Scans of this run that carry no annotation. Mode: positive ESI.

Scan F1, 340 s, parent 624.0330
#m/z INTENSITY
331.952 0.02
393.970 0.05
413.976 0.02
455.987 0.03
475.994 0.03
477.989 0.06
540.006 0.15
558.015 0.04
622.029 1.00
624.033 0.03

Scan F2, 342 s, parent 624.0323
#m/z INTENSITY
331.952 0.03
393.970 0.03
413.976 0.03
415.973 0.03
455.987 0.04
475.993 0.04
477.989 0.06
540.006 0.16
558.015 0.05
622.029 1.00

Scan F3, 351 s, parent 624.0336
#m/z INTENSITY
393.970 0.04
413.975 0.03
415.972 0.02
455.987 0.03
475.991 0.03
477.987 0.05
540.005 0.13
558.016 0.06
622.029 1.00
624.033 0.03

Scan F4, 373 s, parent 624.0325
#m/z INTENSITY
393.969 0.04
413.975 0.02
455.988 0.03
475.994 0.03
477.989 0.06
540.005 0.14
541.010 0.02
558.016 0.06
622.029 1.00
624.030 0.02

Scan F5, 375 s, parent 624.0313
#m/z INTENSITY
393.969 0.04
413.973 0.03
415.972 0.02
455.984 0.04
475.991 0.03
477.986 0.07
540.003 0.15
558.012 0.06
622.026 1.00
624.031 0.03

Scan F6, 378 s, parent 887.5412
#m/z INTENSITY
184.069 0.15
203.175 0.15
283.012 0.39
341.295 0.71
625.506 0.17
626.503 0.14
627.516 1.00
628.519 0.55
629.535 0.40
630.535 0.17

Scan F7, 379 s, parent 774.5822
#m/z INTENSITY
184.068 1.00
185.075 0.08
339.282 0.11
385.263 0.05
591.518 0.07
631.550 0.10
633.560 0.07
633.610 0.06
634.570 0.09
772.592 0.05

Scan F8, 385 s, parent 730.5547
#m/z INTENSITY
184.069 0.53
294.309 0.09
307.289 0.12
337.265 0.49
338.268 0.15
339.280 1.00
340.285 0.17
392.281 0.27
591.557 0.15
727.445 0.10

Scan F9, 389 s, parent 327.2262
#m/z INTENSITY
47.025 0.09
98.976 0.09
114.089 0.09
204.856 0.09
228.893 0.15
245.081 0.09
269.113 0.13
300.186 0.09
325.211 0.22
327.226 1.00

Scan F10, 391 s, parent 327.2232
#m/z INTENSITY
109.099 0.09
123.080 0.10
149.019 0.23
150.022 0.17
192.866 0.10
233.896 0.12
261.885 0.10
285.271 0.09
325.204 0.23
327.224 1.00

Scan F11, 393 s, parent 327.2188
#m/z INTENSITY
123.113 0.05
180.168 0.04
187.104 0.07
209.126 0.05
212.876 0.05
265.246 0.06
272.232 0.05
282.280 0.06
325.200 0.07
327.218 1.00

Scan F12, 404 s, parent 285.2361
#m/z INTENSITY
135.123 0.28
145.106 0.21
147.086 0.20
159.123 0.35
161.105 0.21
175.124 0.22
187.130 0.22
189.136 0.23
227.191 0.27
285.237 1.00

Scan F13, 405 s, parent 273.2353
#m/z INTENSITY
119.093 0.19
120.097 0.18
134.109 0.18
135.086 0.25
145.108 0.26
169.896 0.27
201.173 0.22
258.212 0.30
271.220 0.18
273.235 1.00

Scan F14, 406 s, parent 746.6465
#m/z INTENSITY
125.008 0.02
184.086 1.00
185.089 0.06
265.271 0.02
603.576 0.07
604.578 0.04
605.590 0.20
606.595 0.10
746.655 0.05

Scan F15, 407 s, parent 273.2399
#m/z INTENSITY
97.071 0.21
111.089 0.23
145.113 0.34
161.107 0.22
162.111 0.23
189.136 0.25
201.182 0.30
215.159 0.30
258.218 0.50
273.239 1.00

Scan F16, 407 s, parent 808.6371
#m/z INTENSITY
125.008 0.02
146.991 0.13
184.086 1.00
185.089 0.04
605.588 0.04
625.553 0.03
627.574 0.08
751.572 0.08
752.576 0.03
808.634 0.04

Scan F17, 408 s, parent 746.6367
#m/z INTENSITY
184.084 1.00
185.086 0.07
265.265 0.03
603.566 0.08
604.569 0.04
605.583 0.21
606.586 0.10
607.587 0.02

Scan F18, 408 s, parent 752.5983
#m/z INTENSITY
184.084 1.00
185.087 0.35
186.086 0.15
203.190 0.18
307.315 0.13
361.293 0.48
362.294 0.13
363.307 0.28
392.313 0.23
611.571 0.16

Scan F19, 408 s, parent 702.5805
#m/z INTENSITY
184.083 0.78
265.269 0.22
282.291 0.17
313.290 0.43
314.293 0.21
337.293 0.31
339.308 1.00
340.311 0.27
364.280 0.31
563.570 0.30

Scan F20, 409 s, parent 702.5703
#m/z INTENSITY
184.081 0.61
266.295 0.18
279.279 0.14
308.307 0.13
313.285 0.52
337.286 0.30
339.303 1.00
340.309 0.13
364.280 0.15
563.562 0.17

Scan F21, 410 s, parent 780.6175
#m/z INTENSITY
146.988 0.11
184.081 1.00
185.084 0.06
361.286 0.10
387.304 0.06
389.321 0.21
390.324 0.08
392.305 0.09
599.527 0.04
725.534 0.05

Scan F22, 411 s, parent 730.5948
#m/z INTENSITY
184.079 0.72
294.325 0.08
307.309 0.15
337.284 0.37
338.287 0.11
339.299 1.00
340.302 0.22
392.304 0.23
589.574 0.10
591.585 0.11

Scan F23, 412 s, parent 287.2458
#m/z INTENSITY
109.105 0.27
135.085 0.27
157.108 0.19
161.134 0.23
171.119 0.23
187.153 0.22
213.167 0.21
227.184 0.20
269.236 0.24
287.244 1.00

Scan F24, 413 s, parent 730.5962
#m/z INTENSITY
184.080 0.82
265.262 0.07
307.307 0.14
337.284 0.47
338.287 0.12
339.300 1.00
340.304 0.19
392.304 0.26
589.569 0.12
591.583 0.08

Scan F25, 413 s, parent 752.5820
#m/z INTENSITY
184.079 1.00
185.081 0.20
203.186 0.18
307.309 0.14
361.285 0.58
362.289 0.14
363.301 0.20
392.305 0.23
611.563 0.13
613.575 0.12

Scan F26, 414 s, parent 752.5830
#m/z INTENSITY
184.080 1.00
185.083 0.25
186.084 0.12
203.187 0.13
307.312 0.15
361.285 0.51
362.289 0.13
363.302 0.22
392.307 0.18
613.572 0.11

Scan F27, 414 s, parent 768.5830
#m/z INTENSITY
125.005 0.05
164.012 0.03
184.080 1.00
185.082 0.07
341.317 0.05
627.555 0.14
628.561 0.05
629.572 0.11
630.570 0.05
631.584 0.08

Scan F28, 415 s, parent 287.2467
#m/z INTENSITY
95.088 0.30
135.085 0.42
143.090 0.35
147.121 0.35
149.099 0.34
203.148 0.29
245.197 0.26
269.237 0.36
285.234 0.31
287.246 1.00

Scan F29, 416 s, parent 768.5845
#m/z INTENSITY
164.015 0.03
184.080 1.00
185.084 0.07
341.316 0.09
627.556 0.12
628.559 0.09
629.570 0.11
630.578 0.04
631.583 0.07
709.541 0.03

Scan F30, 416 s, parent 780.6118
#m/z INTENSITY
146.987 0.10
184.080 1.00
361.290 0.04
387.301 0.06
389.319 0.15
390.322 0.06
392.307 0.04
599.520 0.03
641.602 0.04
723.524 0.05

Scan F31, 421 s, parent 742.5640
#m/z INTENSITY
109.106 0.04
125.004 0.06
184.079 1.00
263.245 0.04
265.261 0.04
267.274 0.04
601.536 0.10
603.550 0.37
604.553 0.13
605.567 0.45

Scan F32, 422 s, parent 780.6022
#m/z INTENSITY
146.984 0.11
184.077 1.00
185.079 0.04
361.280 0.09
387.295 0.06
389.312 0.15
390.316 0.07
392.300 0.08
599.510 0.04
639.577 0.05

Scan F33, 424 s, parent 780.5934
#m/z INTENSITY
146.983 0.15
184.075 1.00
185.078 0.06
307.302 0.05
361.274 0.09
387.295 0.06
389.307 0.16
390.311 0.10
639.574 0.06
641.581 0.05

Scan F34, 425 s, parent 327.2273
#m/z INTENSITY
95.089 0.17
102.091 0.14
225.120 0.12
228.893 0.16
247.237 0.13
256.261 0.17
257.263 0.23
285.160 0.13
285.279 0.18
327.227 1.00

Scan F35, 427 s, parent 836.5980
#m/z INTENSITY
146.979 0.13
184.070 1.00
575.488 0.08
577.506 0.12
651.521 0.13
652.524 0.07
653.531 0.11
654.537 0.11
777.523 0.08
836.597 0.08

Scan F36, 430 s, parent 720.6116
#m/z INTENSITY
184.080 1.00
185.083 0.10
339.302 0.05
340.302 0.06
361.286 0.05
576.519 0.06
577.536 0.26
578.544 0.12
579.548 0.08
720.615 0.06

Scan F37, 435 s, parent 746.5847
#m/z INTENSITY
184.076 1.00
185.081 0.05
265.256 0.06
267.272 0.05
308.299 0.05
603.543 0.24
604.544 0.14
605.559 0.49
606.562 0.22
607.564 0.06

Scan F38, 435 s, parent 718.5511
#m/z INTENSITY
165.166 0.06
184.076 1.00
239.242 0.08
265.259 0.05
308.306 0.07
339.294 0.11
575.512 0.08
577.528 0.34
578.530 0.20
579.535 0.13

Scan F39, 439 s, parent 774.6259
#m/z INTENSITY
184.079 1.00
185.082 0.11
337.283 0.03
339.299 0.06
385.289 0.03
591.550 0.03
631.580 0.07
632.586 0.03
633.600 0.15
634.603 0.05

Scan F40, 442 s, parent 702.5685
#m/z INTENSITY
184.079 0.33
279.278 0.22
313.286 0.65
314.284 0.19
337.282 0.22
338.288 0.23
339.299 1.00
340.303 0.29
364.274 0.30
563.557 0.37

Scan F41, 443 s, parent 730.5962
#m/z INTENSITY
135.121 0.14
184.079 0.43
295.325 0.10
307.308 0.14
337.286 0.53
339.300 1.00
340.305 0.21
392.304 0.27
589.572 0.18
591.586 0.12

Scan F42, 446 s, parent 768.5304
#m/z INTENSITY
109.100 0.20
119.078 0.17
164.003 0.19
184.068 1.00
203.179 0.16
330.270 0.16
341.294 0.80
627.515 0.94
628.517 0.56
629.528 0.63

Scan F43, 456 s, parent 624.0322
#m/z INTENSITY
393.970 0.03
413.978 0.03
415.970 0.03
455.987 0.04
475.991 0.04
477.989 0.06
540.006 0.16
541.010 0.02
558.016 0.04
622.029 1.00

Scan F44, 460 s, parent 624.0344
#m/z INTENSITY
331.952 0.02
393.971 0.04
415.972 0.03
455.986 0.03
475.994 0.04
477.990 0.06
540.007 0.14
558.017 0.04
622.029 1.00
624.032 0.02

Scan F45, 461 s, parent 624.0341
#m/z INTENSITY
331.953 0.02
393.970 0.04
413.975 0.02
455.986 0.04
475.993 0.02
477.990 0.05
540.006 0.12
558.014 0.05
622.029 1.00
624.034 0.04

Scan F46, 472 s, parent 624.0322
#m/z INTENSITY
331.953 0.03
393.969 0.04
455.987 0.03
475.993 0.03
477.989 0.05
540.005 0.13
558.015 0.05
622.029 1.00
624.034 0.03

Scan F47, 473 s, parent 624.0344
#m/z INTENSITY
393.970 0.03
415.972 0.02
455.991 0.02
475.993 0.04
477.989 0.04
540.006 0.13
558.014 0.05
622.029 1.00
624.035 0.04

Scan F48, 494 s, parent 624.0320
#m/z INTENSITY
393.969 0.04
413.976 0.03
415.972 0.02
455.987 0.03
475.993 0.03
477.988 0.06
540.006 0.13
558.016 0.05
622.029 1.00
624.032 0.02

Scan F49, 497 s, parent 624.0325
#m/z INTENSITY
331.953 0.02
393.970 0.03
413.977 0.03
415.971 0.02
455.986 0.03
475.992 0.03
477.988 0.06
540.005 0.13
558.014 0.05
622.030 1.00

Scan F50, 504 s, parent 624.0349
#m/z INTENSITY
393.969 0.03
413.974 0.02
455.986 0.02
475.993 0.03
477.988 0.05
540.005 0.12
558.014 0.05
622.029 1.00
624.034 0.03

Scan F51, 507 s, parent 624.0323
#m/z INTENSITY
393.970 0.04
413.977 0.02
415.971 0.02
455.985 0.03
475.992 0.03
477.989 0.05
540.005 0.15
558.015 0.05
622.029 1.00
624.033 0.03

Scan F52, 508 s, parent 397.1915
#m/z INTENSITY
115.959 1.00
133.970 0.33
210.881 0.19
220.861 0.43
229.920 0.22
238.874 0.22
256.886 0.34
309.147 0.19
329.959 0.22
333.950 0.20

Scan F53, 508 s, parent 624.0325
#m/z INTENSITY
331.953 0.02
393.970 0.04
415.973 0.02
455.988 0.03
475.993 0.03
477.989 0.06
540.005 0.12
558.016 0.04
622.029 1.00
624.032 0.02

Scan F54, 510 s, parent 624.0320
#m/z INTENSITY
331.954 0.02
393.971 0.04
413.978 0.02
455.986 0.03
475.992 0.03
477.987 0.06
540.005 0.12
558.015 0.04
622.029 1.00
624.032 0.02

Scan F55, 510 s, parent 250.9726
#m/z INTENSITY
97.989 0.12
113.962 0.11
115.959 1.00
116.959 0.22
133.971 0.22
167.919 0.13
174.998 0.09
186.929 0.10
189.004 0.11
223.047 0.11

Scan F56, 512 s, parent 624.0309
#m/z INTENSITY
331.953 0.02
393.970 0.04
455.987 0.04
475.993 0.04
477.987 0.06
540.005 0.13
558.014 0.05
622.029 1.00
624.032 0.03

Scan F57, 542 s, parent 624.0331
#m/z INTENSITY
331.952 0.02
393.970 0.04
413.976 0.03
455.986 0.03
475.992 0.03
477.989 0.06
540.005 0.14
558.016 0.04
622.030 1.00
624.033 0.03

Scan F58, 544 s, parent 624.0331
#m/z INTENSITY
393.971 0.03
413.976 0.02
415.970 0.02
455.987 0.03
475.993 0.03
477.988 0.05
540.005 0.11
558.016 0.04
622.029 1.00
624.033 0.02

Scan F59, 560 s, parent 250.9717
#m/z INTENSITY
115.959 1.00
133.970 0.46
137.985 0.10
146.043 0.14
152.113 0.10
162.977 0.13
170.959 0.11
173.081 0.11
182.935 0.11
188.977 0.12

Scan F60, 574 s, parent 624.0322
#m/z INTENSITY
393.971 0.04
413.975 0.03
415.973 0.03
455.987 0.03
475.993 0.04
477.989 0.05
540.006 0.15
558.015 0.04
622.029 1.00
624.033 0.03

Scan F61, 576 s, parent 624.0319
#m/z INTENSITY
393.971 0.04
415.972 0.02
455.986 0.03
475.994 0.03
477.990 0.06
540.006 0.12
541.006 0.02
558.016 0.04
622.030 1.00
624.032 0.02

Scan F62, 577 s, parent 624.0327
#m/z INTENSITY
393.970 0.04
413.975 0.03
415.972 0.03
455.986 0.03
475.993 0.03
477.988 0.05
540.006 0.13
558.015 0.04
622.029 1.00
624.032 0.03

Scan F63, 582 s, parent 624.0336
#m/z INTENSITY
331.952 0.02
393.969 0.03
413.976 0.02
455.985 0.03
475.991 0.03
477.987 0.04
540.004 0.15
558.015 0.05
622.029 1.00
624.033 0.03

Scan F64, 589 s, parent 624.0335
#m/z INTENSITY
393.971 0.03
413.976 0.03
415.970 0.02
455.987 0.03
475.993 0.03
477.990 0.05
540.006 0.14
558.016 0.05
622.029 1.00
624.032 0.03

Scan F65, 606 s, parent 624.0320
#m/z INTENSITY
331.954 0.02
393.971 0.03
415.972 0.02
455.986 0.04
475.992 0.02
477.989 0.06
540.006 0.14
558.016 0.04
622.030 1.00
624.033 0.03

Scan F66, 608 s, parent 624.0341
#m/z INTENSITY
393.971 0.03
415.972 0.02
455.986 0.03
475.994 0.04
477.990 0.07
540.006 0.14
541.010 0.03
558.015 0.05
622.029 1.00
624.032 0.03

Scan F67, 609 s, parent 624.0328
#m/z INTENSITY
331.954 0.02
393.970 0.03
413.977 0.03
415.972 0.02
455.987 0.04
475.993 0.03
477.990 0.06
540.004 0.14
558.014 0.05
622.029 1.00

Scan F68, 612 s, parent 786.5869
#m/z INTENSITY
121.098 0.03
124.997 0.03
135.114 0.03
184.070 1.00
185.073 0.09
265.249 0.02
337.270 0.03
603.525 0.17
604.530 0.06
605.541 0.16

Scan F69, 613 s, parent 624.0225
#m/z INTENSITY
351.955 0.02
393.965 0.04
415.965 0.02
455.981 0.04
475.985 0.04
477.982 0.07
539.998 0.13
558.009 0.06
622.021 1.00
624.027 0.03

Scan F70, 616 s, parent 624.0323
#m/z INTENSITY
331.952 0.03
393.970 0.03
413.976 0.02
455.988 0.03
475.994 0.04
477.988 0.07
540.005 0.13
558.018 0.05
622.029 1.00
624.034 0.02

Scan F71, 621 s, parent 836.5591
#m/z INTENSITY
147.117 0.23
184.077 1.00
575.514 0.73
576.516 0.43
577.528 0.91
578.532 0.26
651.547 0.62
652.549 0.66
653.558 0.91
654.563 0.32

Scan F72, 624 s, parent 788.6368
#m/z INTENSITY
125.004 0.02
184.079 1.00
185.082 0.07
339.300 0.02
341.314 0.02
603.552 0.12
604.553 0.05
605.566 0.19
606.568 0.07
788.638 0.06

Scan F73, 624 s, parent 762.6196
#m/z INTENSITY
184.079 1.00
185.081 0.08
239.244 0.03
265.259 0.03
339.296 0.04
352.293 0.04
577.534 0.23
578.535 0.10
760.605 0.03
762.623 0.02

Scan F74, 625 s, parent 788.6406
#m/z INTENSITY
125.004 0.02
184.080 1.00
185.083 0.08
352.297 0.02
603.553 0.13
604.556 0.05
605.569 0.17
606.573 0.05
788.641 0.04

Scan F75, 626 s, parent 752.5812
#m/z INTENSITY
184.079 0.69
185.076 0.19
203.187 0.42
294.326 0.28
330.292 0.24
361.286 1.00
363.299 0.36
389.319 0.32
392.307 0.42
577.528 0.36

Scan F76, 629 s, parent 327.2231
#m/z INTENSITY
93.071 0.07
109.099 0.08
134.104 0.08
175.105 0.07
209.016 0.08
239.879 0.09
283.143 0.08
291.030 0.09
325.206 0.16
327.224 1.00

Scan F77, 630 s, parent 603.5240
#m/z INTENSITY
151.148 0.08
301.135 1.00
301.180 0.08
302.138 0.16
303.203 0.07
323.251 0.09
325.208 0.31
327.223 0.69
328.225 0.15
603.524 0.11

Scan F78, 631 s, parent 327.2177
#m/z INTENSITY
107.049 0.09
107.082 0.09
149.022 0.09
212.878 0.10
215.889 0.13
233.890 0.10
261.882 0.10
285.182 0.09
325.203 0.26
327.218 1.00

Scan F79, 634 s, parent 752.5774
#m/z INTENSITY
119.088 0.22
184.079 0.87
203.183 0.25
294.321 0.26
307.307 0.23
361.283 1.00
362.287 0.49
363.299 0.31
389.316 0.28
392.302 0.45

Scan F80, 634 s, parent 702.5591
#m/z INTENSITY
123.119 0.13
135.122 0.16
184.078 0.57
279.274 0.21
313.279 0.46
337.283 0.21
339.297 1.00
340.299 0.36
364.268 0.20
561.535 0.18

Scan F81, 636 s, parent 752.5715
#m/z INTENSITY
109.104 0.11
119.089 0.13
184.077 0.61
203.184 0.19
307.307 0.25
361.280 1.00
362.284 0.12
363.295 0.33
389.311 0.15
392.298 0.37

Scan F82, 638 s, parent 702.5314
#m/z INTENSITY
184.070 0.35
279.262 0.12
311.250 0.12
313.268 0.35
337.266 0.16
339.284 1.00
340.284 0.18
364.256 0.19
563.530 0.27
564.530 0.13

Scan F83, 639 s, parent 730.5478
#m/z INTENSITY
184.068 0.58
294.305 0.12
307.288 0.12
337.263 0.76
338.267 0.19
339.277 1.00
340.280 0.29
392.281 0.31
589.536 0.15
590.532 0.12

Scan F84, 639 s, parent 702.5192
#m/z INTENSITY
135.112 0.09
184.067 0.51
265.243 0.08
279.258 0.10
313.264 0.34
339.278 1.00
340.282 0.37
364.250 0.24
561.504 0.09
563.521 0.08

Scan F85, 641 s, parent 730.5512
#m/z INTENSITY
95.083 0.14
135.112 0.12
184.068 0.49
307.290 0.28
337.263 0.72
338.266 0.16
339.278 1.00
340.282 0.18
392.278 0.37
589.537 0.18

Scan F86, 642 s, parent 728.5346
#m/z INTENSITY
184.066 0.10
265.243 0.11
294.306 0.11
307.289 0.23
337.263 0.71
338.267 0.16
339.278 1.00
340.282 0.12
392.279 0.16
590.543 0.09

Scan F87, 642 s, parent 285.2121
#m/z INTENSITY
107.082 0.17
119.081 0.10
131.082 0.10
133.097 0.10
143.081 0.17
157.099 0.13
175.106 0.11
197.128 0.10
201.120 0.09
285.212 1.00

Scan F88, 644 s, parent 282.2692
#m/z INTENSITY
115.958 1.00
131.081 0.87
133.095 0.84
145.100 0.70
150.024 0.73
159.074 0.70
161.089 0.72
199.104 0.63
201.120 0.89
229.155 0.75

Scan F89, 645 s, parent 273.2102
#m/z INTENSITY
111.076 0.10
129.065 0.15
135.075 0.14
147.111 0.12
161.088 0.10
171.112 0.13
177.122 0.11
201.155 0.22
258.188 0.40
273.210 1.00

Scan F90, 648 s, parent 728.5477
#m/z INTENSITY
121.100 0.11
184.070 0.11
294.311 0.12
307.293 0.12
337.268 0.75
338.271 0.12
339.284 1.00
340.285 0.18
392.288 0.23
589.543 0.11

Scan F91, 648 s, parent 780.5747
#m/z INTENSITY
184.070 1.00
185.073 0.05
294.310 0.06
361.269 0.13
387.283 0.22
389.298 0.29
390.303 0.13
392.286 0.06
591.521 0.05
639.559 0.05

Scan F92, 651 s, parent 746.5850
#m/z INTENSITY
109.102 0.02
184.076 1.00
185.079 0.06
265.257 0.04
308.299 0.03
603.544 0.15
604.549 0.08
605.560 0.46
606.562 0.17
607.566 0.04

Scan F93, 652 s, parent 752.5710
#m/z INTENSITY
184.076 1.00
185.079 0.16
307.305 0.16
361.279 0.98
362.282 0.22
363.294 0.21
389.312 0.13
392.299 0.37
611.552 0.10
613.560 0.12

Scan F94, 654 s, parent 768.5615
#m/z INTENSITY
164.010 0.06
184.076 1.00
330.284 0.05
341.305 0.10
627.540 0.21
628.545 0.14
629.554 0.27
630.560 0.17
631.569 0.09
768.558 0.05

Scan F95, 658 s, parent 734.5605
#m/z INTENSITY
184.069 1.00
185.073 0.06
339.283 0.12
340.285 0.12
341.288 0.04
392.288 0.03
393.283 0.04
591.535 0.07
592.546 0.05
734.555 0.05

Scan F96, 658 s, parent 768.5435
#m/z INTENSITY
121.101 0.05
164.007 0.08
184.070 1.00
341.298 0.14
625.506 0.06
627.524 0.15
628.526 0.08
629.536 0.18
630.542 0.09
631.554 0.05

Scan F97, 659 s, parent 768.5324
#m/z INTENSITY
164.005 0.07
184.068 1.00
185.074 0.07
341.299 0.14
627.513 0.20
628.520 0.15
629.533 0.27
630.533 0.15
631.546 0.14
709.489 0.06

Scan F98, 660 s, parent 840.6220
#m/z INTENSITY
184.069 1.00
185.070 0.10
341.294 0.03
577.505 0.05
578.503 0.04
653.532 0.10
654.535 0.05
655.544 0.11
656.546 0.04
840.626 0.03

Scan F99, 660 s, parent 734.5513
#m/z INTENSITY
184.068 1.00
185.073 0.08
295.309 0.04
339.280 0.18
340.283 0.16
392.281 0.04
590.540 0.07
591.552 0.12
592.552 0.07
734.549 0.05

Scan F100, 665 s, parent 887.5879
#m/z INTENSITY
184.078 0.14
283.027 0.80
339.303 0.14
341.315 0.78
342.318 0.13
343.274 0.12
625.542 0.11
627.552 1.00
628.556 0.40
629.566 0.21

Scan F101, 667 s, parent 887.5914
#m/z INTENSITY
184.078 0.21
203.185 0.13
269.235 0.09
283.027 0.63
339.296 0.09
341.316 0.44
605.567 0.10
627.553 1.00
628.557 0.25
629.561 0.23

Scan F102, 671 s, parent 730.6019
#m/z INTENSITY
135.121 0.14
155.019 0.08
184.082 0.32
294.323 0.08
307.309 0.13
337.287 0.46
339.302 1.00
340.304 0.18
392.305 0.14
589.579 0.08

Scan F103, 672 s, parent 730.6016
#m/z INTENSITY
184.082 0.29
307.311 0.20
337.287 0.51
338.293 0.24
339.301 1.00
340.306 0.27
392.306 0.26
393.306 0.11
589.576 0.22
591.591 0.14

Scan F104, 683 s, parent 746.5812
#m/z INTENSITY
184.076 0.45
265.256 0.10
267.274 0.05
308.299 0.07
339.295 0.09
603.545 0.12
604.545 0.09
605.559 1.00
606.561 0.40
607.565 0.12

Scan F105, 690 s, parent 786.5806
#m/z INTENSITY
184.069 1.00
185.072 0.07
265.246 0.02
339.283 0.02
341.293 0.03
352.275 0.02
603.519 0.16
604.521 0.05
605.534 0.25

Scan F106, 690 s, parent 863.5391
#m/z INTENSITY
109.097 0.08
155.004 0.07
184.068 0.12
263.230 0.07
283.012 0.13
601.501 0.16
603.518 1.00
604.522 0.41
605.531 0.24
606.535 0.08

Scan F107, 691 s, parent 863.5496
#m/z INTENSITY
123.115 0.12
184.070 0.22
265.250 0.07
283.012 0.09
601.510 0.11
602.507 0.07
603.523 1.00
604.527 0.39
605.539 0.28
606.535 0.11

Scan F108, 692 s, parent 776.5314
#m/z INTENSITY
184.070 1.00
185.072 0.12
339.283 0.20
340.291 0.09
389.295 0.08
591.522 0.22
592.529 0.10
632.560 0.11
633.570 0.17
634.566 0.10

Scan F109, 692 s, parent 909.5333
#m/z INTENSITY
283.015 1.00
284.015 0.08
305.973 0.12
605.547 0.12
627.533 0.08
629.534 0.10
649.508 0.12
650.497 0.14
653.545 0.11
909.526 0.15

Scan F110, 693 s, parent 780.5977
#m/z INTENSITY
135.119 0.19
179.032 0.19
184.076 0.68
264.267 0.18
322.354 0.19
339.297 0.19
361.277 0.36
388.290 0.18
389.308 1.00
592.539 0.23

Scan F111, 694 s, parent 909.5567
#m/z INTENSITY
283.023 1.00
284.023 0.08
627.546 0.13
628.548 0.08
629.548 0.10
630.559 0.09
649.526 0.12
650.535 0.09
651.542 0.12
909.557 0.15

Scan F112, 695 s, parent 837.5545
#m/z INTENSITY
184.077 0.57
576.515 0.23
577.523 1.00
578.532 0.29
579.537 0.20
651.547 0.16
653.558 0.37
654.565 0.14
655.574 0.41
656.575 0.22

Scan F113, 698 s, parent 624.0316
#m/z INTENSITY
393.971 0.04
413.976 0.02
415.974 0.02
455.987 0.03
475.997 0.02
477.990 0.06
540.005 0.11
558.014 0.04
622.029 1.00
624.031 0.02

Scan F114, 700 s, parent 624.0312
#m/z INTENSITY
351.959 0.03
393.972 0.03
413.976 0.04
455.988 0.03
475.992 0.04
477.990 0.06
540.005 0.13
558.016 0.04
622.029 1.00
624.035 0.03

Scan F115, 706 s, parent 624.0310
#m/z INTENSITY
331.952 0.03
393.971 0.05
413.978 0.02
455.987 0.04
475.992 0.04
477.989 0.07
540.006 0.14
558.017 0.05
622.029 1.00
624.033 0.03

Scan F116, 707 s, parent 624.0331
#m/z INTENSITY
331.952 0.02
393.969 0.03
413.974 0.02
455.987 0.03
475.993 0.03
477.989 0.06
540.006 0.12
558.014 0.03
622.029 1.00
624.031 0.02

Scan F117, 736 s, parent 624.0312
#m/z INTENSITY
393.969 0.04
413.975 0.02
415.973 0.02
455.986 0.03
475.992 0.03
477.989 0.05
540.005 0.13
541.007 0.02
558.015 0.04
622.029 1.00

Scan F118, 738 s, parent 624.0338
#m/z INTENSITY
331.953 0.02
393.969 0.04
413.977 0.03
415.971 0.02
455.987 0.02
475.992 0.03
477.988 0.05
540.006 0.12
558.015 0.05
622.029 1.00

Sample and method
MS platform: maXis
Study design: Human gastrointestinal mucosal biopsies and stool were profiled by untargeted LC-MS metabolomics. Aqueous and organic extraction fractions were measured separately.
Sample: run type: blank; method: aqueous extract, maXis
Data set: Human dataset
Keywords: Human, Gastrointestinal tract
